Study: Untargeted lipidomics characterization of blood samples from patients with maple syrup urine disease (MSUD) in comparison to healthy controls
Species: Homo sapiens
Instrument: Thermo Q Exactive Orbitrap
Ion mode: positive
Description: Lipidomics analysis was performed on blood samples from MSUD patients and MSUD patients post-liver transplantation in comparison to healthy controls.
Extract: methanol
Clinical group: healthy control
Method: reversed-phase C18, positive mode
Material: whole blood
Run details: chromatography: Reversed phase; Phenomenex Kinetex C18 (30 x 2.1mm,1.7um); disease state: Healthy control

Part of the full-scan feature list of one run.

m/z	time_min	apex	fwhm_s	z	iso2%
638.4024	1.67	3.0e4	5	-	-
149.0598	1.67	2.8e4	47	-	-
589.3269	1.70	3.7e5	5	-	-
618.3781	1.70	1.5e5	5	-	-
350.3262	1.70	1.3e5	32	-	-
333.2996	1.70	9.2e4	31	-	-
628.4986	1.72	3.3e5	6	1	-
689.5223	1.72	1.7e5	9	-	-
496.3759	1.72	1.6e5	6	-	-
733.5478	1.72	6.3e4	6	-	-
632.3915	1.72	6.2e4	9	-	-
215.1252	1.72	4.9e4	70	-	-
730.4664	1.72	4.1e4	22	-	-
173.0783	1.72	3.5e4	67	-	-
373.3226	1.72	2.6e4	49	-	-
588.3645	1.74	2.9e5	4	-	-
1105.6107	1.74	2.7e5	6	1	27
676.4164	1.74	2.2e5	4	-	-
399.3255	1.74	1.7e5	13	-	-
420.3316	1.74	1.2e5	19	1	-
300.2894	1.74	1.1e5	6	-	-
620.3909	1.74	1.0e5	12	-	-
507.3639	1.74	8.8e4	9	-	-
844.4963	1.74	7.2e4	19	1	-
908.5102	1.74	7.0e4	13	-	-
207.1591	1.74	6.0e4	135	-	-
634.4449	1.74	5.8e4	9	-	-
289.2734	1.74	5.6e4	22	-	-
172.1525	1.74	5.6e4	152	-	-
872.4918	1.74	5.5e4	23	-	-
211.1329	1.74	4.3e4	60	-	-
171.1379	1.74	4.2e4	31	-	-
611.1848	1.74	3.9e4	81	-	-
153.0910	1.74	3.2e4	9	-	-
698.5197	1.76	1.7e5	10	1	-
644.3901	1.76	1.6e5	5	-	-
676.4535	1.76	1.4e5	10	1	-
890.5004	1.76	1.3e5	13	1	-
918.5322	1.76	1.2e5	27	1	-
277.1755	1.76	8.2e4	108	-	-
822.4922	1.76	5.0e4	17	-	-
714.1533	1.76	3.6e4	5	-	-
255.2316	1.76	3.4e4	23	-	-
900.5226	1.78	3.1e5	21	1	-
341.3046	1.78	1.9e5	9	-	-
920.5476	1.78	1.6e5	10	1	30
590.3807	1.78	1.4e5	9	1	-
634.4077	1.78	1.0e5	16	1	-
762.4912	1.78	9.4e4	18	-	-
739.5454	1.78	8.2e4	8	1	-
856.4961	1.78	6.9e4	23	-	-
818.4804	1.78	6.7e4	13	-	-
245.1413	1.78	4.1e4	90	-	-
592.3970	1.80	3.2e5	6	-	-
138.0913	1.80	2.5e5	132	-	-
312.3622	1.80	2.2e5	6	-	-
968.5702	1.80	1.8e5	6	1	-
311.2943	1.80	1.5e5	8	-	-
864.6052	1.80	8.7e4	9	1	-
951.5405	1.80	7.5e4	6	-	-
646.4071	1.80	6.9e4	12	-	-
227.1277	1.80	3.3e4	32	-	-
772.4749	1.80	3.3e4	9	-	-
898.5055	1.83	2.0e5	10	1	-
286.3102	1.83	1.9e5	5	-	-
653.5457	1.83	8.8e4	13	-	-
890.5365	1.83	6.7e4	9	-	-
172.1331	1.83	2.8e4	61	-	-
508.3397	1.85	3.3e5	5	1	-
868.5321	1.85	2.4e5	12	1	-
820.4957	1.85	2.4e5	12	1	17
408.3681	1.85	1.9e5	9	-	-
354.3363	1.85	1.7e5	6	-	-
612.5195	1.85	1.6e5	9	1	-
412.3897	1.85	1.6e5	6	-	-
822.5478	1.85	1.5e5	5	-	-
595.4927	1.85	1.2e5	9	1	-
617.4748	1.85	9.9e4	8	1	-
594.3763	1.85	9.6e4	5	-	-
604.3968	1.85	6.4e4	6	-	-
577.4823	1.85	6.3e4	22	-	-
872.5269	1.85	6.0e4	15	-	-
227.2004	1.85	4.6e4	103	-	-
748.4755	1.85	4.5e4	17	-	-
633.4487	1.85	4.3e4	5	-	-
246.1371	1.85	4.2e4	87	-	-
884.5279	1.87	3.3e5	27	1	-
550.3503	1.87	2.8e5	4	-	-
385.3786	1.87	2.4e5	8	1	-
314.3414	1.87	1.6e5	5	-	-
279.2317	1.87	7.6e4	31	-	-
826.4845	1.87	7.5e4	17	-	-
316.3207	1.87	6.0e4	8	-	-
151.0965	1.87	5.3e4	73	-	-
364.3417	1.87	5.2e4	6	-	-
297.2899	1.87	4.7e4	17	-	-
213.1596	1.87	2.9e4	12	-	-
762.5269	1.89	2.9e5	8	1	-
538.3865	1.89	2.8e5	5	-	-
374.3627	1.89	2.0e5	4	-	-
190.1259	1.89	2.0e5	14	-	-
232.1731	1.89	6.1e4	13	-	-
774.4914	1.89	4.5e4	19	-	-
200.0594	1.89	4.2e4	80	-	-
554.4617	1.91	3.3e5	5	-	-
172.1154	1.91	2.4e5	14	-	-
705.4691	1.91	2.2e5	6	1	-
554.1757	1.91	2.1e5	6	-	-
764.5060	1.91	1.2e5	18	1	-
349.2372	1.91	1.0e5	14	-	-
371.1012	1.91	6.9e4	13	-	-
575.4667	1.91	6.7e4	8	-	-
946.7030	1.91	5.7e4	8	-	-
760.4748	1.91	4.8e4	14	-	-
788.6063	1.91	3.9e4	5	-	-
175.0900	1.91	3.6e4	105	-	-
154.0443	1.91	3.5e4	8	-	-
687.4592	1.93	3.9e5	6	1	-
510.4361	1.93	3.6e5	5	-	-
722.4961	1.93	3.0e5	6	1	-
578.3818	1.93	1.1e5	13	-	-
580.3967	1.93	9.3e4	8	-	-
720.4802	1.93	6.8e4	18	-	-
478.3316	1.93	5.5e4	12	-	-
816.5014	1.93	3.6e4	5	-	-
804.5377	1.95	3.7e5	13	1	-
435.2642	1.95	1.3e5	10	-	-
636.4233	1.95	1.2e5	8	-	-
902.6757	1.95	8.9e4	8	1	-
713.4754	1.95	6.7e4	6	-	-
731.4849	1.95	5.9e4	5	-	-
377.2112	1.95	4.9e4	10	-	-
744.5822	1.95	4.6e4	8	-	-
261.1307	1.95	3.7e4	59	-	-
880.4952	1.95	2.8e4	6	-	-
854.5528	1.98	4.0e5	14	1	-
703.5377	1.98	3.2e5	6	1	-
802.4854	1.98	2.9e5	18	1	-
369.3838	1.98	2.9e5	8	1	-
859.6521	1.98	2.2e5	12	1	-
814.6199	1.98	2.1e5	9	-	-
888.6055	1.98	1.9e5	12	1	-
890.6206	1.98	1.8e5	9	1	-
858.6470	1.98	1.4e5	12	-	-
952.5749	1.98	1.3e5	9	1	-
692.4851	1.98	1.3e5	6	-	-
606.4129	1.98	1.2e5	5	-	-
900.5953	1.98	7.4e4	13	-	-
714.4733	1.98	5.3e4	9	-	-
784.4751	1.98	5.1e4	17	-	-
935.5444	1.98	4.0e4	10	-	-
685.2033	1.98	3.2e4	14	-	-
812.5066	2.00	3.7e5	22	1	-
787.5309	2.00	2.9e5	8	-	-
770.5982	2.00	2.5e5	8	1	-
882.5104	2.00	2.2e5	13	1	-
417.3361	2.00	2.2e5	6	-	-
614.5350	2.00	2.1e5	9	1	-
399.3256	2.00	2.0e5	10	-	-
858.5478	2.00	1.8e5	21	-	-
655.5618	2.00	1.8e5	6	-	-
619.4906	2.00	1.8e5	6	1	-
434.3626	2.00	1.5e5	4	-	-
810.4891	2.00	1.3e5	15	-	-
840.5003	2.00	1.2e5	13	1	-
648.4230	2.00	1.2e5	13	1	-
856.5318	2.00	1.2e5	23	1	-
317.2685	2.00	9.8e4	6	-	-
281.2473	2.00	8.3e4	10	-	-
597.5083	2.00	7.8e4	10	-	-
299.2579	2.00	7.3e4	10	-	-
778.5515	2.00	6.6e4	8	-	-
874.5421	2.00	6.4e4	13	-	-
656.5302	2.00	6.3e4	5	-	-
635.4652	2.00	5.9e4	5	-	-
755.4813	2.00	5.5e4	9	-	-
726.5719	2.02	3.0e5	9	1	-
706.5014	2.02	1.6e5	4	-	-
731.5697	2.02	1.1e5	4	-	-
401.2084	2.02	7.0e4	10	-	-
450.3578	2.02	5.7e4	8	-	-
704.4837	2.02	5.4e4	18	-	-
637.4268	2.02	5.0e4	6	-	-
263.2368	2.02	4.8e4	10	-	-
183.1016	2.02	4.2e4	102	-	-
246.1699	2.02	3.4e4	19	-	-
682.5460	2.04	3.3e5	9	1	-
744.4806	2.04	8.0e4	9	-	-
868.5349	2.06	2.8e5	11	1	-
848.5267	2.06	2.2e5	12	1	22
328.3208	2.06	1.2e5	6	-	-
524.4516	2.06	7.7e4	8	-	-
618.4128	2.06	7.4e4	8	-	-
857.6342	2.06	6.8e4	18	-	-
836.5030	2.06	6.6e4	13	-	-
421.3058	2.06	5.7e4	6	-	-
228.1958	2.06	5.1e4	14	-	-
718.5000	2.06	5.0e4	6	-	-
896.5633	2.08	2.1e5	5	-	-
458.4201	2.08	1.8e5	6	-	-
794.4950	2.08	1.4e5	19	1	-
385.2346	2.08	1.4e5	9	-	-
768.4800	2.08	1.1e5	19	1	-
372.3466	2.08	8.9e4	8	-	-
898.5794	2.08	7.9e4	15	-	-
932.6325	2.08	7.5e4	5	-	-
752.4848	2.08	7.1e4	23	-	-
811.4923	2.08	6.9e4	19	-	-
892.6344	2.08	5.4e4	10	-	-
261.1806	2.08	3.8e4	14	-	-
340.3935	2.10	3.2e5	6	-	-
1405.7274	2.10	2.7e5	8	1	43
818.5157	2.10	2.7e5	6	1	-
866.5139	2.10	1.7e5	10	1	-
824.5058	2.10	1.1e5	18	1	-
859.5513	2.10	1.1e5	20	-	-
197.6371	2.10	1.0e5	6	-	-
734.5008	2.10	9.0e4	8	-	-
784.5114	2.10	8.7e4	18	-	-
936.5818	2.10	7.5e4	10	-	-
480.4255	2.10	7.0e4	5	-	-
269.2473	2.10	6.5e4	104	-	-
756.4823	2.10	5.8e4	23	-	-
902.6111	2.10	5.0e4	9	-	-
152.1070	2.10	3.8e4	113	-	-
269.2109	2.10	3.7e4	9	-	-
815.6237	2.12	3.1e5	8	1	-
715.4906	2.12	2.7e5	6	1	-
840.5365	2.12	2.6e5	19	1	-
671.4648	2.12	2.5e5	4	-	-
688.4909	2.12	1.9e5	4	-	-
732.4806	2.12	1.4e5	14	-	-
409.1829	2.12	1.4e5	6	-	-
854.5159	2.12	1.3e5	10	1	-
808.5103	2.12	1.3e5	11	1	-
634.4433	2.12	8.7e4	8	-	-
849.5682	2.12	6.6e4	6	-	-
894.5429	2.12	6.6e4	8	-	-
758.2209	2.12	4.4e4	76	-	-
399.2506	2.12	4.0e4	11	-	-
228.2322	2.12	3.8e4	71	-	-
395.3557	2.12	3.6e4	18	-	-
251.2004	2.12	3.4e4	10	-	-
874.6256	2.15	3.8e5	10	1	-
506.4413	2.15	3.6e5	8	1	-
860.5617	2.15	2.4e5	6	1	-
415.3567	2.15	2.0e5	4	-	-
688.4598	2.15	1.4e5	9	-	-
861.6646	2.15	6.9e4	18	-	-
377.2684	2.15	6.4e4	5	-	-
1403.7205	2.15	5.2e4	6	-	-
1016.5098	2.17	3.3e5	5	1	-
745.5843	2.17	3.3e5	5	1	-
628.1940	2.17	2.1e5	4	-	-
459.3945	2.17	1.9e5	4	-	-
882.5823	2.17	1.6e5	11	1	-
884.5982	2.17	9.5e4	14	1	-
886.6165	2.17	6.1e4	15	-	-
872.6099	2.19	2.6e5	6	1	-
462.4149	2.19	2.2e5	10	1	-
880.5675	2.19	1.3e5	15	1	-
650.4386	2.19	1.2e5	6	-	-
813.6080	2.19	1.0e5	8	-	-
817.6403	2.19	5.4e4	9	-	-
467.3709	2.19	4.6e4	5	-	-
536.3707	2.21	3.4e5	8	-	-
836.5410	2.21	3.1e5	13	1	-
770.5320	2.21	3.0e5	13	1	-
418.3890	2.21	1.7e5	8	-	-
838.5197	2.21	1.4e5	24	1	-
758.4961	2.21	1.3e5	17	-	-
829.6411	2.21	1.2e5	8	-	-
713.4732	2.21	8.4e4	6	-	-
918.6518	2.21	4.7e4	8	-	-
824.5414	2.23	2.4e5	18	1	-
850.5215	2.23	1.7e5	6	1	-
575.5032	2.23	1.7e5	6	-	-
760.5112	2.23	1.4e5	17	1	-
778.5002	2.23	1.2e5	15	-	-
399.3462	2.23	9.7e4	6	-	-
690.5054	2.23	8.5e4	5	-	-
916.6356	2.23	7.6e4	17	-	-
202.0923	2.23	4.0e4	9	-	-
689.4741	2.25	3.3e5	8	1	-
476.3733	2.25	1.5e5	5	-	-
714.4716	2.25	9.8e4	6	-	-
742.5007	2.25	9.6e4	23	-	-
423.3450	2.25	8.5e4	5	-	-
768.5161	2.25	6.6e4	15	-	-
728.4852	2.25	6.1e4	24	-	-
736.4899	2.25	5.7e4	15	-	-
342.3367	2.25	5.4e4	11	-	-
717.4891	2.25	5.0e4	6	-	-
601.5185	2.25	4.8e4	8	-	-
230.2477	2.25	4.1e4	20	-	-
712.4901	2.25	3.8e4	13	-	-
215.1254	2.25	3.7e4	17	-	-
178.1225	2.25	3.4e4	10	-	-
213.1484	2.25	3.3e4	29	-	-
450.3575	2.27	3.2e5	6	-	-
436.3416	2.27	3.1e5	6	1	-
819.5163	2.27	2.7e5	5	1	25
251.1275	2.27	2.1e5	6	-	-
454.2924	2.27	1.6e5	10	-	-
261.1483	2.27	1.3e5	5	-	-
822.5241	2.27	1.3e5	20	1	-
698.4750	2.27	1.1e5	13	-	-
374.3626	2.27	8.8e4	5	-	-
264.1447	2.27	4.5e4	89	-	-
778.6181	2.29	3.1e5	5	-	-
430.3889	2.29	2.6e5	9	1	-
856.5433	2.29	2.6e5	5	-	-
231.1589	2.29	1.9e5	6	-	-
221.1105	2.29	1.8e5	121	-	-
461.3975	2.29	1.7e5	5	-	-
865.6395	2.29	1.1e5	6	-	-
147.0651	2.29	1.0e5	5	-	-
309.2269	2.29	8.8e4	74	-	-
1433.7566	2.29	7.9e4	5	1	-
779.5049	2.29	7.5e4	8	-	-
171.1017	2.29	6.0e4	60	-	-
186.0792	2.29	4.4e4	5	-	-
137.0960	2.29	3.6e4	10	-	-
301.2370	2.32	3.1e5	6	-	-
444.4043	2.32	2.6e5	5	1	-
763.6043	2.32	2.2e5	5	-	-
472.4356	2.32	2.0e5	5	-	-
715.4886	2.32	1.9e5	5	-	-
820.5488	2.32	1.7e5	10	1	-
129.0552	2.32	1.1e5	5	-	-
189.1119	2.32	1.0e5	5	-	-
724.4903	2.32	1.0e5	11	-	-
704.4861	2.32	6.4e4	10	-	-
740.4875	2.32	6.4e4	18	-	-
700.4932	2.32	5.5e4	5	-	-
618.1825	2.32	4.3e4	25	-	-
261.1805	2.32	3.5e4	15	-	-
831.6003	2.34	3.4e5	8	-	-
874.6252	2.34	2.7e5	5	-	-
478.1774	2.34	1.8e5	5	-	-
866.5885	2.34	1.2e5	13	1	-
508.4573	2.34	1.2e5	6	-	-
718.5030	2.34	6.2e4	10	-	-
763.5666	2.34	5.5e4	6	-	-
324.3257	2.36	4.0e5	5	-	-
822.5616	2.36	3.5e5	18	1	-
762.5043	2.36	1.3e5	10	1	-
773.6110	2.36	1.1e5	11	1	-
864.5717	2.36	9.4e4	9	1	-
868.6041	2.36	8.8e4	10	1	-
131.1624	2.36	7.2e4	93	-	-
245.1858	2.36	5.6e4	82	-	-
158.1539	2.36	5.2e4	107	-	-
682.4800	2.36	4.1e4	10	-	-
312.3256	2.38	2.3e5	5	-	-
846.6733	2.38	2.0e5	11	1	-
771.6004	2.38	1.8e5	6	1	-
464.4308	2.38	1.3e5	4	-	-
818.5469	2.38	8.1e4	8	-	-
395.3556	2.38	4.3e4	17	-	-
399.2504	2.38	4.3e4	18	-	-
156.1494	2.38	3.7e4	17	-	-
780.5164	2.40	3.4e5	18	1	-
827.5244	2.40	3.0e5	5	-	-
157.1699	2.40	1.9e5	74	-	-
167.1542	2.40	1.8e5	73	-	-
808.5476	2.40	1.3e5	18	1	-
676.4911	2.40	1.2e5	4	-	-
226.2163	2.40	7.9e4	36	-	-
269.1856	2.40	7.6e4	72	-	-
212.2007	2.40	6.7e4	24	-	-
131.1179	2.40	6.5e4	91	-	-
240.2319	2.40	6.3e4	9	-	-
225.1959	2.40	6.2e4	83	-	-
743.5039	2.40	4.3e4	19	-	-
195.1378	2.40	3.8e4	31	-	-
261.1307	2.40	3.7e4	18	-	-
171.1379	2.40	3.5e4	18	-	-
871.6884	2.42	3.8e5	6	1	-
764.5206	2.42	2.4e5	10	1	-
744.5169	2.42	2.4e5	23	-	-
239.1487	2.42	7.1e4	99	-	-
691.5379	2.44	3.7e5	4	-	-
702.5056	2.44	1.9e5	4	-	-
808.5108	2.44	1.7e5	6	1	-
1389.7320	2.44	1.0e5	13	1	64
784.5840	2.46	3.8e5	8	1	-
859.5318	2.46	3.0e5	6	1	-
810.5622	2.46	2.8e5	11	1	-
762.5982	2.46	2.1e5	8	-	-
869.6737	2.46	2.1e5	6	1	-
520.4357	2.46	1.6e5	8	-	-
275.1639	2.46	7.6e4	5	-	-
806.5308	2.46	6.4e4	9	-	-
870.6210	2.46	5.5e4	11	-	-
156.1383	2.46	4.2e4	107	-	-
595.4963	2.46	3.9e4	8	-	-
878.5715	2.49	2.3e5	6	-	-
625.5184	2.49	2.0e5	5	-	-
371.1010	2.49	1.8e5	6	-	-
